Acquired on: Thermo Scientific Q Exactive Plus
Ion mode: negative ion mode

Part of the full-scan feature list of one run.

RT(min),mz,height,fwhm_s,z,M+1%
14.07,324.2180,1.0e5,3,-,-
14.07,607.3858,3.4e5,2,1,35
14.08,393.2284,4.2e5,2,1,24
14.08,753.4497,1.0e5,2,1,41
14.09,144.9234,5.8e5,4,-,-
14.09,295.2279,2.4e5,3,1,18
14.12,961.6478,3.5e5,19,1,54
14.12,636.3491,2.1e5,4,1,34
14.13,607.3717,3.2e5,3,1,35
14.14,687.3417,1.1e5,7,1,38
14.15,220.1468,6.5e5,3,1,15
14.15,349.2019,6.0e5,3,1,23
14.15,707.5250,2.7e5,3,2,96
14.15,943.7396,1.3e5,3,1,70
14.15,517.3534,1.2e5,3,1,35
14.15,539.3355,1.2e5,3,1,39
14.15,994.7500,9.6e4,3,1,62
14.15,386.2370,9.0e4,6,1,24
14.17,375.2750,1.4e5,3,1,22
14.17,471.3472,1.1e5,3,1,34
14.18,271.2279,9.7e5,3,1,18
14.18,607.3858,7.9e5,3,1,39
14.18,597.3044,1.9e5,11,1,33
14.18,419.3013,1.6e5,3,1,26
14.18,369.2433,9.8e4,2,-,-
14.18,409.2707,8.9e4,3,-,-
14.19,84.0090,1.2e6,6,-,-
14.19,463.3275,1.1e5,3,1,28
14.21,373.1630,6.8e5,3,1,21
14.21,412.1740,2.9e5,3,1,24
14.21,351.1812,1.2e5,3,1,22
14.21,441.1505,9.1e4,3,1,23
14.22,144.9234,6.6e5,6,-,-
14.24,287.9714,1.5e5,6,1,8
14.24,84.0091,9.5e5,3,-,-
14.24,587.2873,2.2e5,3,1,36
14.27,443.3013,1.9e5,3,1,25
14.27,403.2852,1.5e5,3,1,30
14.27,532.3021,1.2e5,5,1,25
14.28,483.2727,6.0e5,6,1,23
14.28,191.0074,5.6e5,33,1,6
14.28,101.9808,4.7e5,12,-,-
14.28,377.2728,1.3e5,112,-,-
14.29,84.9907,7.9e5,97,-,-
14.29,356.1868,2.5e5,2,1,21
14.30,144.9234,9.2e5,7,-,-
14.30,80.0118,1.4e5,6,-,-
14.30,546.2813,1.3e5,5,1,28
14.30,312.2545,1.1e5,2,1,22
14.32,482.3025,1.2e5,9,-,-
14.32,495.2956,9.9e4,2,1,29
14.33,606.2411,2.2e5,3,1,46
14.33,389.2463,1.7e5,2,1,24
14.33,84.0077,1.7e5,5,-,-
14.33,399.2750,1.4e5,3,1,26
14.34,491.2440,2.2e5,3,1,31
14.35,481.2991,3.9e5,9,-,-
14.37,144.9234,9.2e5,10,-,-
14.38,409.2360,4.1e5,7,1,23
14.38,344.2806,2.9e5,3,1,19
14.38,491.2779,1.3e5,6,1,27
14.38,451.2700,1.2e5,3,1,26
14.41,351.2029,6.2e5,2,1,17
14.41,305.1974,1.0e5,2,1,13
14.41,390.2139,1.0e5,2,-,-
14.42,106.0410,4.1e5,1,-,-
14.42,326.9823,1.1e5,21,1,10
14.42,401.2334,1.1e5,2,1,23
14.43,84.0091,1.0e6,2,-,-
14.44,623.4164,1.4e5,3,1,39
14.45,599.5004,2.3e5,20,-,-
14.46,505.2233,2.9e5,3,1,31
14.46,572.4813,1.7e5,19,-,-
14.46,285.2436,1.6e5,4,1,19
14.46,407.2439,1.2e5,3,1,25
14.48,590.3064,1.2e5,5,-,-
14.48,447.2966,1.0e5,3,1,25
14.50,589.3030,3.1e5,5,-,-
14.50,84.0077,2.0e5,2,-,-
14.50,600.5039,9.8e4,20,-,-
14.51,106.0410,2.8e5,2,-,-
14.51,584.5166,2.2e5,18,-,-
14.51,327.2329,2.1e5,3,1,20
14.51,623.5272,1.4e5,21,-,-
14.52,487.1131,1.7e5,3,1,40
14.52,144.9234,8.1e5,4,-,-
14.52,298.0057,1.6e5,29,-,-
14.53,251.9480,1.2e5,25,-,-
14.56,370.2960,1.0e6,3,1,23
14.56,587.2871,5.2e5,3,1,37
14.56,409.3070,2.0e5,3,1,24
14.56,539.1347,1.0e5,10,-,-
14.58,593.3690,8.9e4,2,1,34
14.59,163.1126,2.3e5,2,1,9
14.59,424.2492,1.4e5,2,1,27
14.59,297.2435,1.2e5,2,1,20
14.60,353.2002,3.3e5,6,1,18
14.60,497.2180,1.1e5,3,1,25
14.61,144.9234,7.0e5,3,-,-
14.61,473.3118,2.6e5,4,1,25
14.61,512.3226,1.4e5,3,1,29
14.62,358.2420,1.4e5,2,1,19
14.63,565.3591,1.5e5,3,1,28
14.64,116.9284,6.9e5,2,-,-
14.64,106.0410,1.6e5,2,-,-
14.65,426.3013,1.3e5,3,1,31
14.65,455.3528,1.3e5,3,1,34
14.66,144.9234,8.4e5,2,-,-
14.66,169.0255,4.5e5,20,-,-
14.66,116.9208,1.7e5,39,-,-
14.66,303.2329,1.5e5,3,1,19
14.68,762.5949,1.1e5,11,1,49
14.68,639.4950,9.3e4,12,1,37
14.71,144.9234,8.6e5,4,-,-
14.74,585.3431,2.2e5,2,1,40
14.74,671.5252,1.2e5,9,1,46
14.74,607.3850,1.1e6,3,1,38
14.74,692.4011,1.5e5,3,1,37
14.74,714.3833,9.1e4,3,1,37
14.77,144.9234,1.1e6,3,-,-
14.77,106.0410,8.2e5,2,-,-
14.78,635.5002,1.8e5,7,1,43
14.79,169.0255,5.6e5,9,-,-
14.79,471.3326,5.1e5,3,1,27
14.80,116.9284,1.1e6,6,-,-
14.80,231.9317,4.2e5,3,-,-
14.80,379.1582,2.6e5,2,1,22
14.80,99.9258,2.5e5,50,1,5
14.80,101.9337,2.4e5,10,1,5
14.80,596.4895,1.8e5,8,1,46
14.80,599.5005,1.4e5,3,1,36
14.80,132.8678,1.1e5,8,-,-
14.80,613.4795,1.0e5,3,1,36
14.82,106.0410,4.6e5,2,-,-
14.82,532.3490,1.4e5,3,1,29
14.82,493.3374,1.1e5,5,1,29
14.83,473.3118,9.3e4,4,1,24
14.84,391.2619,1.3e5,3,1,23
14.85,106.0410,4.8e5,2,-,-
14.87,625.5156,1.1e5,5,1,31
14.88,397.2262,1.5e5,6,1,20
14.89,124.0015,8.7e5,18,1,3
14.89,606.2408,6.1e5,3,1,44
14.89,191.0074,4.6e5,21,-,-
14.89,183.9343,3.6e5,49,-,-
14.89,503.2137,1.0e5,4,1,31
14.91,106.0409,5.9e5,2,-,-
14.93,299.2591,9.9e4,3,1,22
14.94,375.1847,2.6e5,6,1,22
14.94,421.1903,9.7e4,6,1,30
14.96,251.9480,9.0e4,12,-,-
14.99,196.0363,1.9e5,11,-,-
14.99,106.0410,7.2e5,3,-,-
14.99,101.9808,4.3e5,23,-,-
14.99,168.9866,1.3e5,22,1,4
15.00,84.9906,6.1e5,2,-,-
15.01,298.0057,2.1e5,16,-,-
15.01,402.3011,1.1e5,3,1,28
15.03,608.5258,1.2e5,12,1,41
15.13,124.0015,5.2e5,6,-,-
15.13,146.9659,1.2e5,22,-,-
15.18,299.2591,2.0e5,3,1,18
15.19,481.1569,1.7e5,3,1,31
15.21,144.9234,6.6e5,2,-,-
15.21,169.0254,4.7e5,10,-,-
15.22,106.0410,8.3e5,3,-,-
15.23,132.8678,9.2e4,4,-,-
15.24,116.9208,3.8e5,5,1,6
15.24,101.9337,2.3e5,5,-,-
15.24,113.9261,1.5e5,6,-,-
15.24,475.3274,1.4e5,2,1,28
15.24,394.3324,1.1e5,2,1,25
15.24,98.9391,9.3e4,5,-,-
15.24,128.0353,9.2e4,3,-,-
15.25,116.9284,6.5e5,4,-,-
15.25,231.9316,4.5e5,3,-,-
15.25,616.5152,3.9e5,3,1,39
15.25,355.1581,2.3e5,3,1,21
15.25,701.5358,1.9e5,8,1,48
15.25,145.9236,1.8e5,5,1,11
15.25,509.2883,1.8e5,3,1,27
15.25,339.1997,1.8e5,3,1,19
15.25,293.1793,1.6e5,2,1,17
15.25,134.8946,1.6e5,7,-,-
15.25,699.5202,1.5e5,24,1,45
15.25,265.1479,1.4e5,3,1,16
15.25,187.9418,9.3e4,3,-,-
15.26,481.1568,2.6e5,2,1,32
15.26,107.0362,1.7e5,3,-,-
15.27,90.0097,8.9e4,3,-,-
15.27,131.0363,8.9e4,3,-,-
15.28,633.5054,1.3e5,3,1,37
15.28,655.5265,1.2e5,4,1,39
15.32,124.0015,2.9e5,4,-,-
15.33,89.0244,1.4e5,4,-,-
15.33,145.0518,1.1e5,2,-,-
15.33,90.0097,9.7e4,1,-,-
15.33,131.0362,9.6e4,2,-,-
15.34,146.9659,9.7e4,9,-,-
15.35,183.9343,2.5e5,7,1,3
15.35,99.9258,1.7e5,6,1,4
15.35,113.9261,1.0e5,5,-,-
15.35,144.9234,1.1e6,6,-,-
15.38,327.2540,2.8e5,3,1,23
15.38,116.9285,2.2e5,5,-,-
15.40,84.9907,1.6e5,7,-,-
15.40,89.0244,1.3e5,4,-,-
15.40,124.0015,3.6e5,6,-,-
15.40,101.9808,1.6e5,15,-,-
15.42,145.0519,1.9e5,3,1,6
15.42,107.0363,1.7e5,3,1,4
15.42,107.0444,1.5e5,3,-,-
15.42,116.9208,1.1e5,13,-,-
15.43,131.0364,1.9e5,3,-,-
15.43,83.0251,1.0e5,3,1,5
15.45,90.0097,2.0e5,2,-,-
15.45,116.0254,1.2e5,2,-,-
15.45,130.0410,8.9e4,3,-,-
15.46,124.0015,3.1e5,3,-,-
15.47,710.5363,1.1e5,7,1,49
15.49,89.0244,1.3e5,2,-,-
15.49,106.0410,6.2e5,2,-,-
15.51,337.2055,1.2e5,5,1,17
15.53,90.0097,1.1e5,2,-,-
15.53,145.0518,9.5e4,2,-,-
15.53,83.0251,9.3e4,2,1,2
15.53,131.0361,9.2e4,2,-,-
15.53,84.9907,1.4e5,6,-,-
15.53,89.0244,1.3e5,4,1,4
15.53,101.9808,9.0e4,4,-,-
15.58,106.0409,9.2e5,2,-,-
15.59,497.3634,1.7e5,3,1,39
15.59,90.0097,1.2e5,2,-,-
15.61,106.0409,7.6e5,2,-,-
15.62,144.9234,5.6e5,9,-,-
15.63,457.2263,1.5e5,2,1,33
15.63,116.9208,1.2e5,11,-,-
15.64,131.0363,1.4e5,8,-,-
15.64,90.0097,1.4e5,2,-,-
15.64,145.0516,1.1e5,2,-,-
15.64,99.9257,1.0e5,16,-,-
15.64,107.0363,9.4e4,3,-,-
15.64,124.0015,2.9e5,6,-,-
15.64,712.5517,1.4e5,5,1,47
15.65,593.4898,1.9e5,5,1,38
15.66,473.2331,2.7e5,4,1,34
15.66,106.0410,1.8e5,1,-,-
15.66,89.0244,1.1e5,3,-,-
15.68,554.4787,1.5e5,5,1,30
15.68,84.9907,1.1e5,9,-,-
15.71,106.0409,1.2e6,5,1,5
15.71,106.0410,7.3e5,3,1,9
15.74,615.4950,1.6e5,5,1,37
15.75,598.5051,2.6e5,5,1,40
15.76,637.5157,4.8e5,4,1,41
15.77,124.0015,2.7e5,2,-,-
15.81,89.0244,1.0e5,4,-,-
15.82,473.2331,2.7e5,3,1,30
15.82,577.3742,1.1e5,2,1,37
15.83,124.0015,2.5e5,4,-,-
15.84,106.0410,6.5e5,2,1,5
15.87,89.0244,1.1e5,6,-,-
15.87,561.3793,9.1e4,4,1,39
15.89,639.5316,1.1e5,6,1,41
15.89,144.9234,8.4e5,3,-,-
15.89,124.0015,5.5e5,5,1,3
15.89,183.9343,4.7e5,3,1,2
15.89,191.0074,2.6e5,5,1,6
15.89,84.9906,1.9e5,9,-,-
15.89,116.9284,1.8e5,3,-,-
15.89,142.9675,1.7e5,3,1,5
15.89,117.0192,1.4e5,3,1,5
15.89,99.9257,1.3e5,3,-,-
15.89,251.9480,1.1e5,3,-,-
15.89,619.5050,1.0e5,6,-,-
15.96,90.0097,1.2e5,2,-,-
16.00,144.9234,3.7e5,6,-,-
16.00,89.0244,1.0e5,10,-,-
16.01,90.0097,1.3e5,2,1,5
16.02,327.2904,3.6e5,3,1,23
16.05,106.0410,1.0e6,2,-,-
16.07,183.9344,2.8e5,6,1,3
16.07,84.9907,1.3e5,8,-,-
16.07,144.9234,1.0e6,2,-,-
16.07,90.0097,1.1e5,4,-,-
16.08,465.3041,8.2e5,23,1,28
16.08,383.1895,1.8e5,3,1,24
16.08,116.9285,1.6e5,6,-,-
16.08,473.2332,1.2e5,4,1,33
16.08,339.1998,1.2e5,29,-,-
16.08,775.5955,1.1e5,5,1,52
16.08,598.5053,1.0e5,3,1,31
16.08,265.1480,9.4e4,3,1,10
16.09,116.9208,2.5e5,5,1,7
16.09,231.9317,1.5e5,4,-,-
16.09,99.9258,1.5e5,6,1,5
16.09,101.9337,1.4e5,5,1,5
16.09,113.9262,1.0e5,5,-,-
16.09,145.0518,1.4e5,3,1,10
16.09,131.0362,1.3e5,3,-,-
16.09,107.0363,1.3e5,7,-,-
16.10,591.3902,4.6e5,4,1,37
16.12,676.4066,1.3e5,3,1,37
16.13,106.0410,4.5e5,2,-,-
16.13,196.0364,2.0e5,8,1,8
16.14,124.0015,3.0e5,4,-,-
16.15,90.0097,1.2e5,3,-,-
16.17,355.2854,8.1e5,3,1,22
16.21,124.0015,3.1e5,4,1,3
16.21,191.0075,1.5e5,11,1,8
16.21,84.9907,1.3e5,3,-,-
16.27,144.9234,4.6e5,3,-,-
16.28,100.9335,5.7e5,5,-,-
16.28,90.0097,1.4e5,2,-,-
16.28,645.5211,1.4e5,7,1,42
16.28,606.5104,1.3e5,8,1,38
16.29,619.4214,1.6e5,3,1,41
16.31,144.9234,4.6e5,7,-,-
16.32,145.0519,1.2e5,2,1,8
16.33,90.0097,2.1e5,2,-,-
16.33,131.0362,1.2e5,2,1,8
16.33,116.0253,1.0e5,2,-,-
16.33,583.2561,4.4e5,4,1,37
16.35,116.9208,1.1e5,5,-,-
16.36,485.2825,1.2e5,11,1,34
16.37,90.0097,1.1e5,2,-,-
16.37,131.0360,1.1e5,2,-,-
16.37,116.0254,9.6e4,2,-,-
16.40,100.9335,5.7e5,4,-,-
16.40,584.5259,1.9e5,9,1,34
16.41,623.5366,2.2e5,12,1,43
16.43,106.0410,1.2e6,2,-,-
16.43,90.0097,1.3e5,2,-,-
16.43,131.0362,9.6e4,3,-,-
16.44,89.0244,1.1e5,7,-,-
16.45,144.9234,4.8e5,6,-,-
16.47,106.0410,4.9e5,1,1,16
16.48,639.5317,1.0e5,7,1,43
16.51,116.9208,1.3e5,5,-,-
16.52,106.0410,9.6e5,2,-,-
16.53,144.9234,8.1e5,11,-,-
16.53,196.0364,2.3e5,8,1,8
16.53,637.5159,2.2e5,5,1,41
16.53,251.9481,1.8e5,3,-,-
16.53,142.9676,1.7e5,10,1,4
16.53,116.9208,1.5e5,3,-,-
16.53,99.9258,1.3e5,7,-,-
16.53,89.0244,1.2e5,10,-,-
16.53,117.0192,1.2e5,4,1,4
16.53,598.5052,1.0e5,6,1,45
16.54,90.0097,2.2e5,2,-,-
16.54,131.0363,1.7e5,2,1,6
16.54,116.0254,1.3e5,2,-,-
16.54,107.0444,1.1e5,3,-,-
16.54,130.0410,9.7e4,2,1,6
16.59,116.9208,1.3e5,2,-,-
16.61,124.0015,6.8e5,26,1,3
16.61,183.9343,4.9e5,3,1,2
16.61,528.2638,2.6e5,2,1,37
16.61,145.0520,2.1e5,4,1,7
16.61,99.9258,1.3e5,5,-,-
16.61,107.0363,1.2e5,5,-,-
16.62,116.9285,1.7e5,9,-,-
16.62,251.9481,1.6e5,3,-,-
16.64,90.0097,2.9e5,3,-,-
16.64,131.0363,2.1e5,3,-,-
16.64,116.0253,1.5e5,3,-,-
16.64,130.0410,1.2e5,5,1,8
16.64,141.0207,1.0e5,3,-,-
16.67,89.0244,1.2e5,5,-,-
16.69,443.2474,1.4e5,9,1,28
16.71,699.5204,9.7e4,6,1,46
16.74,90.0097,9.3e4,2,-,-
16.74,116.9208,1.3e5,6,-,-
16.78,106.0410,6.5e5,1,-,-
16.78,607.4215,1.5e5,6,1,37
16.78,89.0244,1.1e5,3,-,-
16.80,144.9234,6.3e5,9,-,-
16.80,145.0519,1.6e5,3,-,-
16.80,131.0362,1.6e5,3,-,-
16.80,83.0251,1.2e5,4,-,-
16.80,116.0253,1.1e5,3,1,6
16.82,90.0097,1.9e5,3,-,-
16.83,84.9907,2.7e5,26,-,-
16.83,298.0058,1.8e5,7,1,10
16.83,89.0244,1.1e5,4,-,-
16.84,116.9285,9.9e4,13,-,-
16.87,99.9258,1.2e5,16,-,-
16.87,89.0244,1.0e5,4,-,-
16.89,619.4211,4.3e5,5,1,39
16.89,658.4322,2.0e5,5,1,43
16.90,101.9337,9.6e4,3,-,-
16.90,90.0097,2.2e5,3,-,-
16.90,131.0363,1.9e5,2,1,6
16.90,145.0520,1.6e5,2,1,6
16.90,116.0254,1.5e5,2,-,-
16.90,130.0410,9.7e4,2,1,10
16.91,144.9234,7.5e5,8,-,-
16.91,116.9208,1.6e5,18,-,-
16.95,106.0410,5.6e5,1,-,-
